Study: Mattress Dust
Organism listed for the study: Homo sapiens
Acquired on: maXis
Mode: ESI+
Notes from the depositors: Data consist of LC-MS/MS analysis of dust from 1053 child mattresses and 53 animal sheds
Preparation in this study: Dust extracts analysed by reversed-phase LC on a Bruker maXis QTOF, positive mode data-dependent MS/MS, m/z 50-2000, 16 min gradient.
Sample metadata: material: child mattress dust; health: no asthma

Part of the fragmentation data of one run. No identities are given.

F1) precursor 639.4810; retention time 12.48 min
639.4799 100
283.2626 33
311.2937 15
199.1675 8
637.5050 7
284.2654 7
312.2942 6
527.3557 6
309.2794 6
637.5875 5
171.1381 4

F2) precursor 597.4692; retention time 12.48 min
597.4698 100
595.4619 10

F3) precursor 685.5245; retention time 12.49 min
685.5251 100
683.5082 3
310.2823 2
521.3758 2
199.1666 2

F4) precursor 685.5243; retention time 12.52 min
685.5256 100
683.5160 3

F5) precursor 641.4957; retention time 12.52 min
641.4954 100
283.2626 8
311.2926 4
639.4772 4
284.2645 4
312.3006 1
638.4904 1
638.6050 1

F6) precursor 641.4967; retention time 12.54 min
641.4962 100
283.2627 5
311.2921 4
639.4836 2
284.2642 1
199.1702 1
312.2965 1
639.6104 1
638.6043 1
297.2749 1
200.1714 1
255.2313 1

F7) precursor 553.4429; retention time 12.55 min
553.4426 100
551.6312 34
550.6301 32
551.4291 4

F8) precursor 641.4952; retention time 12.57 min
641.4967 100
283.2622 12
311.2941 5
284.2650 4
638.6110 2
312.2994 1
639.6102 1
639.4941 1
497.3837 1

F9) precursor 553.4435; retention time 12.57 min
553.4413 100
550.6270 35
551.6316 33

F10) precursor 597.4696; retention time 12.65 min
597.4697 100
171.1389 1
595.4608 1

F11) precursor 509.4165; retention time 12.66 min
509.4165 100
508.5799 5

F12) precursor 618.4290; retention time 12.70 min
618.4304 100
333.1850 9
225.1841 5
133.0877 5
289.1587 4
377.2116 4
615.4295 3

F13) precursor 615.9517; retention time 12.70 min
377.2156 100
333.1859 67
283.2594 53
289.1598 52
284.2707 44
375.1935 33
133.0846 29

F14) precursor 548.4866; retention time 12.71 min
199.1685 100
171.1367 31
200.1714 20
185.1528 13
186.1565 5
195.1199 4

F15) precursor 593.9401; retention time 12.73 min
377.2156 100
591.5782 89
333.1880 84
199.1692 42
289.1612 41

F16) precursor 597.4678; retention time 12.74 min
597.4661 100
595.4352 52
289.1610 14

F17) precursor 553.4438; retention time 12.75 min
553.4435 100
551.6309 4
550.6236 3

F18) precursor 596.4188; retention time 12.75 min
596.4192 100
177.1122 9
377.2139 8
593.4737 7
333.1912 7
385.2499 5

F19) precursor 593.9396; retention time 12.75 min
333.1867 100
377.2145 74
177.1144 63
199.1715 56
591.5846 41
289.1642 41
378.2164 39

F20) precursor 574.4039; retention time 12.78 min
574.4046 100
333.1870 10
377.2141 9
289.1649 8
371.2422 7
177.1102 7

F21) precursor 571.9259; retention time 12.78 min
333.1891 100
289.1596 83
377.2149 63
177.1133 59

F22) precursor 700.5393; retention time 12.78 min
699.5371 100
700.5382 44

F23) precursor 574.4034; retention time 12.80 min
574.4037 100
377.2142 8
333.1859 7
419.2230 5

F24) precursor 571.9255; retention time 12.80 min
333.1889 100
289.1608 91
377.2142 86
177.1111 73
225.1829 54
569.4786 48

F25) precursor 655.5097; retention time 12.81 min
655.5093 100
283.2621 7
653.5209 4

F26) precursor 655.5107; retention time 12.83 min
655.5109 100
653.5142 2
283.2616 2
228.2052 1

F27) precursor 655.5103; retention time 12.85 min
655.5103 100
653.5146 3
283.2613 2

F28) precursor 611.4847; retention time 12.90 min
611.4844 100
609.4963 3
283.2600 2

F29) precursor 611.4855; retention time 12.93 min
611.4859 100
283.2596 3
609.5051 2

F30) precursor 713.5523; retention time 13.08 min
713.5518 100

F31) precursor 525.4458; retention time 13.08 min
525.4476 100
523.4326 41
522.5949 25
523.5963 24
270.3131 4

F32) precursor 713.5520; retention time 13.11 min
713.5526 100

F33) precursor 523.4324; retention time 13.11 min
523.4321 100
522.5956 30
523.5997 16

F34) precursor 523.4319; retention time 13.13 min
523.4317 100
522.5944 14
523.6021 5

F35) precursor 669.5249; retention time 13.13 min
669.5275 100
311.2917 17
283.2613 16
312.3002 7
667.5129 7
284.2638 5

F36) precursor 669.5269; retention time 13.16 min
669.5269 100
311.2922 8
283.2614 6
284.2646 3

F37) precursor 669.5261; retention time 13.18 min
669.5261 100
311.2925 7
283.2625 5
312.2951 2
309.2781 2
284.2661 2
667.5193 1
228.2054 1

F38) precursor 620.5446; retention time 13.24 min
227.2006 100
228.2041 20
199.1669 15
200.1680 4
255.2348 3

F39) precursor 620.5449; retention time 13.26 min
227.2004 100
199.1683 19
228.2033 14
200.1716 4
241.2155 3
229.2077 2

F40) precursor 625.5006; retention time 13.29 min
625.5002 100
228.2028 1
623.4911 1
